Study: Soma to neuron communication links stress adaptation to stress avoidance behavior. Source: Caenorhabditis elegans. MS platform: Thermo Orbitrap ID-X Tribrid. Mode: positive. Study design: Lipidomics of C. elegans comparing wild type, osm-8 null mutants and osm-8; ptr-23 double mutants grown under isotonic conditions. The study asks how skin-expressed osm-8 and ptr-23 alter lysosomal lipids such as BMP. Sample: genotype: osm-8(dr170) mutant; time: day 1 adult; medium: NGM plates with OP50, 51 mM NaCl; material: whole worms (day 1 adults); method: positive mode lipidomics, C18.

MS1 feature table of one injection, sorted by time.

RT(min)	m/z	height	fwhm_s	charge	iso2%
3.13	273.1698	1.1e5	61	-	-
3.16	703.4550	4.3e5	12	2	-
3.16	468.9713	2.8e5	11	3	-
3.16	270.2792	2.2e5	9	-	-
3.16	1404.8993	1.8e5	11	1	-
3.16	321.2789	1.3e5	55	-	-
3.16	432.2229	9.9e4	26	-	-
3.18	755.4692	2.4e5	9	-	-
3.18	787.5266	1.9e5	21	-	-
3.18	458.3841	1.3e5	58	-	-
3.18	356.3524	1.2e5	14	-	-
3.21	482.4052	7.0e5	26	1	-
3.21	298.2740	2.6e5	14	-	-
3.21	281.2476	2.4e5	87	-	-
3.21	575.3454	2.3e5	8	-	-
3.21	698.4005	1.2e5	14	-	-
3.21	403.2327	1.0e5	9	-	-
3.23	502.2906	8.6e5	8	-	-
3.23	660.4236	3.5e5	18	1	-
3.23	324.3261	2.8e5	6	-	-
3.23	684.4234	2.8e5	30	1	-
3.23	316.2846	1.4e5	8	-	-
3.23	438.3579	1.4e5	21	-	-
3.23	283.2269	1.1e5	32	-	-
3.26	608.3927	6.8e5	9	1	-
3.26	1008.7007	6.4e5	6	1	-
3.26	278.1599	1.3e5	79	-	-
3.26	430.3527	1.0e5	18	-	-
3.28	544.3374	9.4e5	8	1	-
3.28	438.3790	7.7e5	27	1	-
3.28	587.4527	7.3e5	6	-	-
3.28	394.3527	5.7e5	21	1	-
3.28	1050.7474	5.0e5	6	-	-
3.28	567.3549	3.0e5	9	-	-
3.28	734.4597	2.2e5	23	-	-
3.28	744.4444	2.1e5	11	-	-
3.28	882.5127	1.4e5	29	-	-
3.28	850.5214	1.2e5	15	-	-
3.28	696.4237	1.1e5	17	-	-
3.28	378.3295	9.8e4	14	-	-
3.28	916.5177	9.6e4	37	-	-
3.31	550.3747	3.9e5	6	-	-
3.31	594.3765	3.8e5	12	1	-
3.31	529.3652	2.9e5	6	-	-
3.31	527.3869	2.8e5	8	-	-
3.31	758.4599	2.2e5	11	-	-
3.31	281.1748	1.7e5	27	-	-
3.31	522.3278	1.7e5	87	-	-
3.31	262.1650	1.2e5	75	-	-
3.31	492.3160	1.0e5	21	-	-
3.33	708.4448	3.3e5	11	1	-
3.33	414.3578	2.2e5	32	-	-
3.33	443.3345	1.7e5	21	-	-
3.33	422.3841	1.6e5	20	-	-
3.33	446.2385	1.1e5	81	-	-
3.36	786.5034	6.6e5	11	1	29
3.36	632.3922	6.5e5	23	1	-
3.36	624.3870	4.5e5	11	1	-
3.36	377.3262	3.7e5	21	-	-
3.36	648.3864	2.4e5	17	-	-
3.38	350.3266	4.4e5	20	-	-
3.38	378.3579	3.4e5	17	-	-
3.38	393.3364	3.0e5	23	1	-
3.38	424.2543	1.2e5	17	-	-
3.38	421.2631	1.1e5	11	-	-
3.38	412.3786	1.0e5	11	-	-
3.38	748.4389	9.3e4	12	-	-
3.41	688.4183	3.3e5	11	1	-
3.41	642.3743	2.3e5	14	-	-
3.41	714.4341	1.9e5	20	-	-
3.41	407.2474	1.3e5	75	-	-
3.41	299.1854	1.3e5	140	-	-
3.41	504.3533	1.2e5	79	-	-
3.41	848.5077	1.2e5	12	-	-
3.41	336.2381	1.1e5	6	-	-
3.41	306.3003	1.1e5	11	-	-
3.41	334.3317	1.1e5	9	-	-
3.44	333.3000	8.5e5	20	1	-
3.44	486.3460	5.5e5	8	-	-
3.44	289.2738	5.2e5	15	-	-
3.44	658.4079	4.8e5	20	1	-
3.44	702.4340	4.2e5	14	1	-
3.44	502.2906	2.6e5	8	-	-
3.44	492.2804	2.2e5	399	-	-
3.44	490.3375	1.6e5	88	-	-
3.44	901.5263	1.5e5	41	-	-
3.44	588.0432	1.1e5	14	-	-
3.44	474.3424	1.1e5	90	-	-
3.46	678.4338	5.0e5	8	-	-
3.46	718.4660	3.1e5	11	-	-
3.46	355.2830	2.5e5	30	-	-
3.46	310.2742	2.4e5	6	-	-
3.46	410.3629	2.3e5	18	-	-
3.46	367.2844	1.8e5	11	-	-
3.46	358.2953	1.2e5	79	-	-
3.46	287.1492	1.1e5	52	-	-
3.46	692.4133	1.0e5	11	-	-
3.46	360.2746	9.8e4	27	-	-
3.46	267.1956	9.5e4	30	-	-
3.49	506.3236	8.2e5	6	-	-
